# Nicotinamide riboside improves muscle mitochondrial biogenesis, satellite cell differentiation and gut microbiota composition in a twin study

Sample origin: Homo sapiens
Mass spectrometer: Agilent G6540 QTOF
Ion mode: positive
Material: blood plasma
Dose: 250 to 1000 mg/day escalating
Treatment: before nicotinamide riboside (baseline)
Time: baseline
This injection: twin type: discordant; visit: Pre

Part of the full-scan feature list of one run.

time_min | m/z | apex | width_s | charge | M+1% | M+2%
5.27 | 212.146 | 9.0e2 | 51 | - | - | -
5.27 | 226.162 | 6.6e2 | 9 | - | - | -
5.28 | 413.266 | 2.1e3 | 21 | - | - | -
5.28 | 250.178 | 1.1e3 | 9 | - | - | -
5.28 | 148.095 | 5.1e2 | 15 | - | - | -
5.29 | 276.196 | 4.2e2 | 6 | - | - | -
5.29 | 242.223 | 4.2e2 | 7 | - | - | -
5.30 | 685.434 | 1.0e3 | 20 | - | - | -
5.30 | 90.935 | 4.5e2 | 8 | - | - | -
5.31 | 156.104 | 8.2e2 | 3 | - | - | -
5.31 | 322.284 | 5.0e2 | 32 | - | - | -
5.31 | 453.396 | 4.8e2 | 15 | - | - | -
5.31 | 172.106 | 4.3e2 | 7 | - | - | -
5.32 | 198.127 | 2.2e3 | 58 | - | - | -
5.32 | 472.176 | 6.5e2 | 5 | - | - | -
5.33 | 123.044 | 2.0e3 | 3 | - | - | -
5.33 | 119.050 | 1.1e3 | 4 | - | - | -
5.33 | 599.232 | 1.0e3 | 9 | 1 | 40 | -
5.33 | 572.234 | 6.2e2 | 4 | - | - | -
5.33 | 557.442 | 4.9e2 | 16 | - | - | -
5.33 | 415.055 | 4.5e2 | 3 | - | - | -
5.33 | 309.231 | 4.0e2 | 5 | - | - | -
5.34 | 416.145 | 1.3e3 | 15 | 1 | 40 | -
5.34 | 227.173 | 7.1e2 | 4 | - | - | -
5.34 | 472.168 | 5.7e2 | 9 | - | - | -
5.34 | 145.097 | 5.4e2 | 7 | - | - | -
5.34 | 584.477 | 5.1e2 | 4 | - | - | -
5.34 | 407.328 | 5.0e2 | 4 | - | - | -
5.35 | 266.171 | 1.2e3 | 13 | - | - | -
5.35 | 416.147 | 1.1e3 | 7 | - | - | -
5.35 | 376.304 | 9.0e2 | 6 | - | - | -
5.35 | 295.212 | 6.9e2 | 6 | - | - | -
5.35 | 146.089 | 6.5e2 | 7 | - | - | -
5.35 | 288.086 | 5.5e2 | 11 | - | - | -
5.35 | 334.138 | 5.3e2 | 7 | - | - | -
5.35 | 457.160 | 4.6e2 | 16 | - | - | -
5.37 | 570.457 | 1.3e3 | 131 | - | - | -
5.37 | 358.308 | 5.4e2 | 12 | - | - | -
5.37 | 363.308 | 4.6e2 | 10 | - | - | -
5.38 | 431.163 | 9.8e2 | 13 | - | - | -
5.38 | 225.132 | 9.0e2 | 3 | - | - | -
5.38 | 148.097 | 6.4e2 | 5 | - | - | -
5.38 | 265.116 | 4.8e2 | 23 | - | - | -
5.38 | 171.186 | 4.6e2 | 5 | - | - | -
5.39 | 276.144 | 1.5e3 | 4 | - | - | -
5.39 | 79.990 | 8.9e2 | 19 | - | - | -
5.39 | 226.159 | 6.2e2 | 13 | - | - | -
5.39 | 469.392 | 6.0e2 | 11 | - | - | -
5.39 | 128.082 | 4.8e2 | 16 | - | - | -
5.39 | 923.006 | 4.7e2 | 21 | - | - | -
5.39 | 267.174 | 4.6e2 | 10 | - | - | -
5.40 | 359.124 | 1.9e3 | 21 | - | - | -
5.40 | 56.049 | 1.0e3 | 7 | - | - | -
5.40 | 251.185 | 7.1e2 | 10 | - | - | -
5.40 | 138.058 | 6.9e2 | 21 | - | - | -
5.40 | 289.072 | 6.7e2 | 8 | - | - | -
5.40 | 333.299 | 5.9e2 | 6 | - | - | -
5.40 | 686.437 | 5.3e2 | 21 | - | - | -
5.41 | 367.143 | 1.0e3 | 12 | - | - | -
5.41 | 644.488 | 5.1e2 | 15 | - | - | -
5.42 | 143.082 | 1.6e3 | 3 | - | - | -
5.42 | 256.175 | 6.0e2 | 12 | - | - | -
5.42 | 163.061 | 4.9e2 | 5 | - | - | -
5.42 | 513.416 | 4.2e2 | 5 | - | - | -
5.43 | 80.948 | 1.5e3 | 13 | - | - | -
5.43 | 406.329 | 9.3e2 | 24 | - | - | -
5.43 | 156.113 | 5.7e2 | 5 | - | - | -
5.43 | 145.100 | 4.6e2 | 4 | - | - | -
5.43 | 210.160 | 4.0e2 | 23 | - | - | -
5.43 | 135.043 | 4.0e2 | 8 | - | - | -
5.44 | 180.087 | 2.1e3 | 12 | - | - | -
5.44 | 168.123 | 9.4e2 | 13 | - | - | -
5.44 | 559.515 | 5.6e2 | 22 | 1 | 46 | -
5.44 | 145.076 | 4.2e2 | 6 | - | - | -
5.44 | 409.372 | 4.0e2 | 13 | - | - | -
5.45 | 376.299 | 7.8e2 | 9 | - | - | -
5.45 | 199.123 | 7.5e2 | 4 | - | - | -
5.45 | 390.106 | 5.1e2 | 8 | - | - | -
5.45 | 330.098 | 5.0e2 | 20 | - | - | -
5.45 | 289.292 | 4.8e2 | 4 | - | - | -
5.46 | 82.945 | 8.1e2 | 14 | - | - | -
5.46 | 196.126 | 5.8e2 | 26 | - | - | -
5.46 | 478.226 | 4.8e2 | 4 | - | - | -
5.46 | 242.222 | 4.7e2 | 9 | - | - | -
5.46 | 202.069 | 4.6e2 | 7 | - | - | -
5.46 | 171.185 | 4.2e2 | 7 | - | - | -
5.47 | 188.102 | 9.4e2 | 3 | - | - | -
5.47 | 569.381 | 5.2e2 | 12 | - | - | -
5.47 | 139.048 | 4.2e2 | 9 | - | - | -
5.47 | 244.079 | 4.2e2 | 15 | - | - | -
5.48 | 152.071 | 8.5e2 | 4 | - | - | -
5.48 | 198.158 | 5.2e2 | 20 | - | - | -
5.48 | 187.078 | 4.8e2 | 7 | - | - | -
5.48 | 309.222 | 3.9e2 | 4 | - | - | -
5.49 | 391.103 | 1.5e3 | 10 | - | - | -
5.49 | 199.102 | 9.2e2 | 11 | - | - | -
5.49 | 266.173 | 8.5e2 | 9 | - | - | -
5.49 | 224.093 | 7.8e2 | 4 | - | - | -
5.49 | 360.127 | 5.3e2 | 16 | - | - | -
5.49 | 145.050 | 4.5e2 | 6 | - | - | -
5.50 | 173.091 | 1.9e3 | 4 | - | - | -
5.50 | 378.322 | 5.8e2 | 10 | - | - | -
5.50 | 227.172 | 5.1e2 | 6 | - | - | -
5.51 | 239.149 | 9.4e2 | 29 | - | - | -
5.51 | 295.212 | 8.6e2 | 5 | - | - | -
5.51 | 163.059 | 7.1e2 | 13 | - | - | -
5.51 | 414.268 | 6.5e2 | 9 | - | - | -
5.51 | 497.423 | 4.4e2 | 19 | - | - | -
5.52 | 412.085 | 5.6e2 | 7 | - | - | -
5.52 | 263.074 | 5.0e2 | 8 | - | - | -
5.53 | 391.100 | 1.8e3 | 13 | - | - | -
5.53 | 501.197 | 1.8e3 | 21 | 1 | 40 | -
5.53 | 413.084 | 1.6e3 | 15 | - | - | -
5.53 | 105.042 | 1.5e3 | 20 | - | - | -
5.53 | 407.073 | 5.9e2 | 15 | - | - | -
5.53 | 388.356 | 5.7e2 | 8 | - | - | -
5.53 | 196.123 | 5.1e2 | 5 | - | - | -
5.53 | 429.055 | 3.9e2 | 15 | - | - | -
5.54 | 142.098 | 5.9e2 | 13 | - | - | -
5.54 | 212.173 | 5.0e2 | 11 | - | - | -
5.54 | 206.061 | 4.1e2 | 12 | - | - | -
5.55 | 377.326 | 6.4e2 | 26 | - | - | -
5.55 | 273.218 | 5.5e2 | 2 | - | - | -
5.55 | 157.132 | 4.9e2 | 12 | - | - | -
5.55 | 283.174 | 4.8e2 | 4 | - | - | -
5.55 | 308.296 | 4.7e2 | 4 | - | - | -
5.55 | 265.022 | 4.7e2 | 6 | - | - | -
5.56 | 173.129 | 8.7e2 | 5 | - | - | -
5.56 | 439.382 | 7.3e2 | 16 | - | - | -
5.56 | 142.948 | 4.8e2 | 4 | - | - | -
5.59 | 148.004 | 2.1e3 | 4 | - | - | -
5.59 | 295.001 | 1.7e3 | 4 | - | - | -
5.59 | 143.048 | 9.8e2 | 2 | - | - | -
5.59 | 432.121 | 4.4e2 | 8 | - | - | -
5.59 | 276.194 | 4.3e2 | 4 | - | - | -
5.59 | 333.300 | 4.2e2 | 4 | - | - | -
5.60 | 817.041 | 2.3e3 | 2 | - | - | -
5.60 | 839.022 | 1.4e3 | 2 | - | - | -
5.60 | 692.028 | 1.2e3 | 2 | - | - | -
5.60 | 797.058 | 1.1e3 | 2 | - | - | -
5.60 | 861.006 | 8.3e2 | 2 | - | - | -
5.60 | 213.139 | 4.9e2 | 7 | - | - | -
5.60 | 309.225 | 4.5e2 | 3 | - | - | -
5.60 | 435.988 | 3.9e2 | 2 | - | - | -
5.61 | 278.124 | 1.7e3 | 3 | - | - | -
5.61 | 212.105 | 1.1e3 | 4 | - | - | -
5.61 | 670.273 | 6.2e2 | 3 | - | - | -
5.61 | 281.194 | 4.9e2 | 10 | - | - | -
5.61 | 187.058 | 4.8e2 | 7 | - | - | -
5.61 | 272.232 | 4.3e2 | 15 | - | - | -
5.62 | 316.983 | 1.7e3 | 4 | - | - | -
5.62 | 382.379 | 1.4e3 | 7 | - | - | -
5.62 | 305.961 | 4.9e2 | 4 | - | - | -
5.62 | 189.088 | 4.7e2 | 5 | - | - | -
5.63 | 145.075 | 5.8e2 | 7 | - | - | -
5.63 | 266.221 | 4.4e2 | 4 | - | - | -
5.65 | 230.096 | 1.0e3 | 2 | - | - | -
5.65 | 483.405 | 6.0e2 | 4 | - | - | -
5.65 | 135.044 | 4.5e2 | 4 | - | - | -
5.66 | 312.325 | 5.0e2 | 12 | - | - | -
5.67 | 199.129 | 2.0e3 | 5 | 2 | 29 | -
5.67 | 294.939 | 1.8e3 | 3 | - | - | -
5.67 | 90.977 | 1.8e3 | 3 | - | - | -
5.67 | 140.069 | 1.4e3 | 3 | - | - | -
5.67 | 173.079 | 1.2e3 | 4 | - | - | -
5.67 | 105.042 | 1.1e3 | 7 | - | - | -
5.67 | 163.116 | 1.0e3 | 3 | - | - | -
5.67 | 144.063 | 9.2e2 | 4 | - | - | -
5.67 | 450.317 | 6.2e2 | 23 | - | - | -
5.67 | 80.947 | 5.8e2 | 8 | - | - | -
5.67 | 217.105 | 4.1e2 | 5 | - | - | -
5.68 | 158.964 | 1.5e3 | 4 | - | - | -
5.68 | 413.266 | 1.5e3 | 4 | - | - | -
5.68 | 430.912 | 1.4e3 | 2 | - | - | -
5.68 | 361.019 | 1.4e3 | 5 | - | - | -
5.68 | 317.056 | 1.2e3 | 12 | - | - | -
5.68 | 360.323 | 7.6e2 | 4 | - | - | -
5.68 | 559.518 | 5.1e2 | 3 | - | - | -
5.69 | 217.155 | 1.8e3 | 3 | - | - | -
5.69 | 160.097 | 4.6e2 | 15 | - | - | -
5.70 | 277.090 | 1.4e3 | 2 | - | - | -
5.70 | 223.154 | 7.0e2 | 18 | - | - | -
5.70 | 117.066 | 5.1e2 | 4 | - | - | -
5.70 | 89.059 | 4.9e2 | 17 | - | - | -
5.70 | 209.138 | 4.9e2 | 23 | - | - | -
5.70 | 134.967 | 4.9e2 | 6 | - | - | -
5.71 | 56.049 | 1.4e3 | 5 | - | - | -
5.71 | 784.529 | 7.8e2 | 5 | - | - | -
5.71 | 513.418 | 6.5e2 | 7 | - | - | -
5.71 | 203.103 | 6.5e2 | 4 | - | - | -
5.71 | 227.156 | 5.3e2 | 9 | - | - | -
5.71 | 628.499 | 4.2e2 | 20 | - | - | -
5.72 | 339.040 | 8.0e2 | 8 | - | - | -
5.72 | 226.162 | 7.1e2 | 9 | - | - | -
5.72 | 497.424 | 5.4e2 | 10 | - | - | -
5.72 | 453.396 | 5.1e2 | 6 | - | - | -
5.72 | 309.226 | 5.0e2 | 14 | - | - | -
5.72 | 436.336 | 4.1e2 | 7 | - | - | -
5.73 | 237.169 | 8.9e2 | 30 | - | - | -
5.73 | 308.297 | 6.7e2 | 7 | - | - | -
